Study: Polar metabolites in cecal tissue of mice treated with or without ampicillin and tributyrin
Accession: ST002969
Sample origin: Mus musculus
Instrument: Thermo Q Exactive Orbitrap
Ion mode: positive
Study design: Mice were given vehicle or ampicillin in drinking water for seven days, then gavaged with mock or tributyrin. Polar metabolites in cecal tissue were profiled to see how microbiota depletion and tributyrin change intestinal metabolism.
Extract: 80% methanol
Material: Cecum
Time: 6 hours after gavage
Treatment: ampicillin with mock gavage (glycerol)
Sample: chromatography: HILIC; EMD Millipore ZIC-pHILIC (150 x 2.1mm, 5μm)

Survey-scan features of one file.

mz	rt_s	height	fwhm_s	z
373.244	986	4.0e5	19	1
104.107	986	3.9e5	16	-
319.161	986	2.1e5	12	-
179.982	986	1.8e5	20	-
221.077	986	9.7e4	18	-
188.176	986	5.7e4	46	-
186.124	986	5.4e4	21	-
144.031	986	4.8e4	10	-
144.982	988	4.3e5	123	-
338.076	988	2.5e5	25	-
290.146	988	1.3e5	16	-
399.144	988	1.3e5	25	-
305.027	988	1.0e5	14	-
346.047	988	8.6e4	16	-
273.119	988	8.4e4	18	-
209.069	988	5.9e4	14	-
120.966	988	5.2e4	20	-
279.154	988	5.1e4	16	-
261.120	988	4.7e4	41	-
286.044	988	4.5e4	18	-
526.175	988	5.2e4	18	1
248.088	990	6.3e4	25	-
205.035	990	5.3e4	21	-
157.080	990	4.7e4	29	-
262.139	990	4.5e4	23	-
542.148	990	4.6e4	18	1
167.013	994	1.3e5	177	-
201.964	994	8.9e4	18	-
277.095	994	8.9e4	23	-
185.990	994	8.0e4	20	-
330.073	994	6.6e4	20	-
232.040	994	4.9e4	20	-
106.086	996	2.7e5	197	-
126.091	996	2.4e5	23	-
309.165	996	2.2e5	18	-
146.980	996	1.9e5	194	-
304.161	996	1.5e5	16	-
335.074	996	1.2e5	16	-
235.080	996	4.9e4	27	-
738.246	996	6.0e4	14	1
143.118	998	2.8e5	21	-
100.076	1000	5.3e5	140	1
135.101	1000	3.3e5	209	-
223.075	1000	2.5e5	17	-
213.639	1000	5.4e4	19	-
324.059	1002	2.4e5	18	1
389.132	1002	6.3e4	19	-
367.135	1002	5.4e4	16	-
122.081	1004	1.2e5	162	-
538.224	1004	1.7e5	15	1
478.156	1004	5.5e4	15	1
295.114	1006	9.8e4	48	-
160.097	1006	4.5e4	175	-
447.068	1006	2.6e5	15	1
646.195	1006	1.1e5	23	1
608.240	1006	9.4e4	17	1
303.155	1008	8.1e4	21	-
243.026	1008	7.3e4	23	-
343.123	1008	5.2e4	17	-
543.132	1008	6.0e5	27	1
618.199	1008	7.8e4	23	-
570.554	1008	6.1e4	17	-
104.107	1010	3.6e5	23	-
148.060	1010	3.1e5	40	-
309.095	1010	2.5e5	42	1
303.119	1010	1.5e5	17	-
72.979	1010	1.4e5	38	-
278.087	1010	1.3e5	23	-
253.122	1010	1.3e5	160	-
152.071	1010	8.2e4	108	-
154.086	1010	4.9e4	88	-
285.121	1010	4.7e4	25	-
482.170	1010	3.5e5	17	1
706.083	1010	9.5e4	23	-
570.805	1010	6.6e4	19	-
823.930	1010	4.5e4	21	-
360.150	1011	1.0e5	19	-
226.180	1011	8.8e4	125	-
256.165	1011	8.6e4	154	-
247.104	1011	7.1e4	15	-
215.094	1011	5.0e4	69	-
196.080	1011	5.0e4	150	-
808.248	1012	3.2e5	19	1
617.823	1012	1.0e5	15	2
705.939	1012	1.0e5	15	-
617.948	1012	9.7e4	25	-
706.225	1012	9.5e4	21	-
571.055	1012	5.3e4	15	-
823.428	1012	4.5e4	19	3
120.065	1013	3.3e5	110	-
135.101	1013	3.2e5	17	-
85.028	1013	1.3e5	17	-
243.158	1013	6.1e4	19	-
132.065	1013	5.8e4	112	-
437.134	1013	5.6e4	13	1
358.106	1013	4.6e4	23	-
770.292	1014	2.5e5	19	1
710.252	1014	1.6e5	15	1
458.150	1014	8.7e4	19	1
706.369	1014	7.5e4	23	-
788.229	1014	6.6e4	15	1
837.333	1014	4.8e4	19	1
709.254	1014	4.6e4	17	-
194.118	1015	2.2e5	249	-
204.087	1015	1.3e5	24	-
342.139	1015	1.2e5	17	-
180.087	1015	1.1e5	21	-
325.113	1015	1.0e5	15	-
310.087	1015	1.0e5	44	-
321.129	1015	8.5e4	44	-
97.028	1015	8.2e4	34	-
333.086	1015	7.9e4	40	-
145.049	1015	7.6e4	13	-
127.039	1015	7.6e4	13	-
163.060	1015	6.7e4	17	-
504.192	1015	1.9e5	19	-
562.155	1015	1.3e5	17	1
618.073	1015	9.6e4	25	-
603.153	1015	9.0e4	19	1
823.595	1015	5.8e4	17	-
706.512	1015	5.5e4	19	-
667.228	1015	4.8e4	15	1
466.214	1015	4.5e4	15	1
867.237	1015	4.5e4	26	-
309.165	1017	2.5e5	19	1
336.104	1017	1.2e5	15	2
106.075	1017	5.2e4	67	-
205.082	1017	5.0e4	15	-
671.201	1017	1.4e5	13	1
809.170	1017	1.0e5	24	-
765.205	1017	9.3e4	19	1
825.143	1017	7.7e4	24	-
787.175	1017	5.2e4	21	1
202.647	1019	2.7e5	17	2
676.257	1019	8.6e4	15	1
712.286	1019	6.3e4	21	-
803.153	1019	4.9e4	19	-
298.059	1021	5.1e4	17	-
708.358	1021	1.9e5	19	2
851.263	1021	1.6e5	26	1
708.108	1021	1.5e5	15	2
600.225	1021	6.1e4	17	-
631.149	1021	5.6e4	13	1
104.107	1022	3.4e5	34	-
410.123	1022	5.7e4	23	-
499.225	1023	1.7e5	19	1
298.187	1024	1.1e5	25	-
329.098	1024	1.0e5	15	-
233.124	1024	1.0e5	26	-
126.055	1024	6.9e4	123	-
380.112	1024	6.6e4	13	-
142.086	1030	6.3e4	179	-
319.161	1030	5.1e4	21	-
529.987	1031	3.1e5	19	1
545.959	1031	1.9e5	17	1
627.948	1031	6.1e4	17	1
570.999	1031	5.2e4	17	1
725.925	1031	4.5e4	17	1
191.066	1032	1.1e5	17	-
338.342	1032	7.4e4	167	1
551.970	1032	4.7e4	19	1
134.081	1034	6.1e5	138	-
291.130	1034	5.0e5	15	1
262.140	1034	2.5e5	19	-
103.086	1034	9.2e4	205	-
289.114	1034	6.3e4	15	-
158.081	1034	5.6e4	176	-
284.197	1034	4.6e4	66	-
655.276	1034	5.5e4	19	-
304.161	1036	8.8e4	15	-
290.146	1038	2.1e5	17	1
405.009	1038	2.1e5	15	1
422.036	1038	2.1e5	13	1
244.191	1038	1.3e5	188	-
172.097	1038	6.4e4	169	-
276.155	1038	4.7e4	15	-
584.089	1038	5.0e5	15	1
589.045	1038	2.5e5	17	1
605.018	1038	1.4e5	15	1
611.027	1038	7.4e4	17	1
627.000	1038	6.9e4	17	1
567.062	1038	6.6e4	15	1
442.965	1038	5.2e4	17	1
296.098	1040	3.4e5	21	1
148.060	1040	1.9e5	41	-
132.088	1040	1.1e5	33	-
402.021	1040	5.2e4	19	-
621.820	1040	4.6e4	25	-
260.197	1042	1.5e5	19	-
152.057	1042	1.0e5	15	-
709.935	1042	5.8e5	33	-
827.922	1042	2.3e5	27	3
709.649	1042	1.9e5	29	1
621.569	1042	1.4e5	33	-
439.156	1042	7.4e4	25	1
727.123	1042	4.7e4	12	1
188.116	1044	6.1e5	17	2
386.047	1044	8.0e4	19	-
109.101	1044	6.1e4	217	-
366.096	1044	5.6e4	12	-
710.220	1044	4.4e5	29	1
709.792	1044	4.3e5	29	1
621.319	1044	1.8e5	31	-
710.507	1044	1.7e5	29	-
621.444	1044	1.6e5	31	-
621.193	1044	1.3e5	33	-
621.068	1044	5.4e4	29	-
375.224	1046	2.0e5	15	1
710.078	1046	5.6e5	31	-
828.089	1046	3.3e5	31	-
710.364	1046	2.6e5	31	-
828.423	1046	2.1e5	31	1
827.755	1046	9.5e4	29	1
188.139	1048	1.7e5	19	-
654.186	1050	1.3e5	14	1
327.596	1051	2.4e5	16	2
139.098	1051	2.1e5	91	-
323.145	1051	5.6e4	21	-
319.113	1051	5.1e4	14	-
427.095	1051	4.7e4	16	-
744.082	1052	3.7e5	16	1
621.695	1052	7.7e4	33	-
100.076	1053	5.3e5	12	-
104.107	1053	3.1e5	16	-
115.069	1053	1.7e5	108	-
134.045	1053	9.8e4	17	-
372.545	1053	7.3e4	16	-
124.059	1053	7.1e4	54	-
139.050	1053	5.6e4	148	-
132.102	1055	2.5e5	21	-
123.594	1055	1.9e5	21	-
261.037	1055	1.0e5	19	-
177.051	1055	9.8e4	14	-
315.158	1055	8.4e4	64	-
283.019	1055	8.3e4	14	-
72.980	1055	7.6e4	12	-
203.007	1055	7.4e4	62	-
247.178	1055	5.7e4	17	-
278.063	1055	4.5e4	19	-
243.074	1057	6.7e4	35	-
247.184	1059	5.2e5	19	1
142.948	1061	1.8e5	64	-
72.979	1061	1.5e5	37	-
319.150	1061	1.0e5	21	-
171.102	1061	5.3e4	123	-
192.062	1061	5.0e4	75	-
189.135	1063	2.7e5	23	-
349.135	1063	1.9e5	16	1
186.149	1065	4.8e4	37	-
320.109	1065	4.5e4	16	-
61.040	1067	3.8e5	273	-
106.086	1067	2.6e5	114	-
72.980	1067	1.7e5	12	-
242.990	1067	1.5e5	14	-
222.061	1067	7.6e4	14	-
349.160	1067	4.7e4	14	-
851.263	1067	2.8e5	17	1
846.308	1067	2.5e5	16	1
89.060	1069	6.7e4	231	-
113.034	1069	5.8e4	118	-
104.045	1069	4.5e4	48	-
867.237	1069	1.2e5	17	1
263.087	1071	3.9e5	14	1
132.077	1071	3.3e5	18	-
84.911	1071	1.5e5	6	-
187.000	1071	9.7e4	17	-
301.043	1071	9.6e4	16	-
126.055	1071	7.3e4	116	-
285.069	1071	6.3e4	14	-
227.016	1071	6.2e4	14	-
216.632	1071	5.5e4	19	-
208.982	1071	5.2e4	19	-
152.036	1071	4.6e4	73	-
655.170	1071	2.0e5	12	1
100.076	1073	5.0e5	50	-
329.038	1073	1.3e5	14	-
114.077	1073	1.1e5	39	-
153.033	1073	5.4e4	84	-
537.099	1073	5.4e5	16	2
746.098	1073	4.0e5	16	1
104.107	1075	2.9e5	10	-
291.083	1075	9.5e4	16	-
313.064	1075	7.3e4	12	-
768.080	1075	6.2e4	16	1
548.089	1075	4.7e4	18	2
72.979	1077	1.4e5	8	-
645.131	1077	6.1e4	18	1
191.139	1079	5.1e5	23	1
61.053	1079	1.8e5	48	-
158.922	1079	1.7e5	47	-
260.148	1079	6.4e4	25	-
271.143	1081	3.6e5	34	-
151.035	1081	3.3e5	130	-
61.059	1081	1.8e5	48	-
249.072	1081	1.2e5	14	-
330.093	1081	6.8e4	14	-
372.216	1081	5.9e4	23	-
340.081	1081	5.7e4	14	-
180.904	1081	5.6e4	35	-
144.927	1082	4.8e4	29	-
483.218	1083	6.7e4	14	1
175.144	1086	3.4e5	19	1
295.999	1086	1.1e5	19	-
297.996	1086	4.7e4	17	-
493.200	1087	1.2e5	13	1
657.122	1089	1.8e5	9	1
444.032	1089	1.1e5	15	1
695.078	1089	8.5e4	11	1
590.089	1089	6.3e4	15	1
515.208	1089	5.8e4	15	1
733.104	1089	5.4e4	11	1
682.306	1089	5.1e4	11	-
86.909	1090	5.7e5	25	-
104.107	1090	3.2e5	40	-
132.077	1090	2.5e5	21	-
162.126	1090	4.5e4	23	-
697.062	1090	1.4e5	11	1
453.208	1090	8.1e4	15	1
824.246	1090	6.3e4	9	1
144.102	1092	5.2e5	17	1
86.096	1092	2.0e5	50	-
273.653	1092	6.4e4	15	-
673.097	1092	3.1e5	15	1
84.044	1094	9.9e4	29	-
346.047	1094	8.8e4	13	-
308.081	1096	5.1e5	15	-
277.095	1096	3.0e5	17	1
657.148	1096	5.4e5	15	1
484.116	1096	4.7e5	15	1
711.052	1096	2.1e5	13	1
538.127	1096	8.0e4	15	1
787.042	1096	5.2e4	17	-
502.002	1096	4.6e4	15	-
209.069	1098	3.4e5	15	1
72.980	1098	1.2e5	11	-
749.009	1098	7.6e4	9	1
484.976	1098	7.2e4	17	-
862.955	1098	5.5e4	11	-
550.126	1098	5.5e4	17	1
695.104	1098	5.2e4	15	1
612.127	1098	4.7e4	13	-
308.582	1099	1.2e5	15	-
174.896	1099	8.4e4	54	-
347.121	1099	5.4e4	7	-
764.982	1100	2.8e5	9	1
786.964	1100	4.8e4	11	1
212.852	1101	6.9e4	21	-
802.938	1102	1.5e5	11	1
232.040	1103	2.5e5	39	1
222.029	1103	8.2e4	13	-
278.572	1103	6.6e4	11	-
291.077	1103	4.8e4	19	-
556.138	1103	1.6e5	15	1
547.130	1103	8.5e4	10	1
199.084	1105	7.6e4	15	-
116.070	1109	4.2e5	193	-
212.842	1109	1.5e5	19	-
174.886	1111	1.7e5	18	-
332.162	1111	9.8e4	48	-
133.097	1113	4.1e5	31	-
152.022	1113	6.1e4	37	-
79.990	1115	2.3e5	18	-
638.701	1115	5.2e4	25	-
276.832	1117	2.0e5	25	-
115.086	1117	1.2e5	41	-
314.787	1117	1.1e5	25	-
278.830	1117	6.6e4	22	-
576.700	1117	6.8e4	25	1
676.656	1117	5.6e4	25	1
476.744	1117	5.5e4	25	1
514.700	1117	5.3e4	25	-
138.919	1119	2.2e5	24	-
376.788	1119	8.2e4	25	-
180.871	1119	6.6e4	24	-
100.076	1121	4.3e5	6	-
79.990	1121	2.6e5	20	-
232.842	1121	2.5e5	27	-
124.923	1121	1.3e5	27	-
334.012	1121	9.9e4	37	-
234.840	1121	7.9e4	22	-
260.837	1121	7.9e4	27	-
98.926	1121	5.7e4	25	-
198.923	1123	8.5e4	33	-
268.946	1123	7.5e4	16	-
210.089	1123	6.5e4	37	-
338.832	1123	4.8e4	24	-
243.981	1127	1.6e5	35	-
58.065	1127	5.9e4	6	-
230.990	1127	4.7e4	18	-
216.868	1129	2.3e5	12	-
112.087	1129	1.2e5	124	-
298.813	1129	1.0e5	10	-
244.863	1129	9.3e4	14	-
260.858	1129	8.6e4	12	-
246.878	1129	6.6e4	10	-
156.042	1129	6.3e4	35	-
218.866	1129	6.0e4	10	-
73.065	1129	5.0e4	225	-
282.839	1130	8.0e4	10	-
200.894	1132	3.3e5	14	-
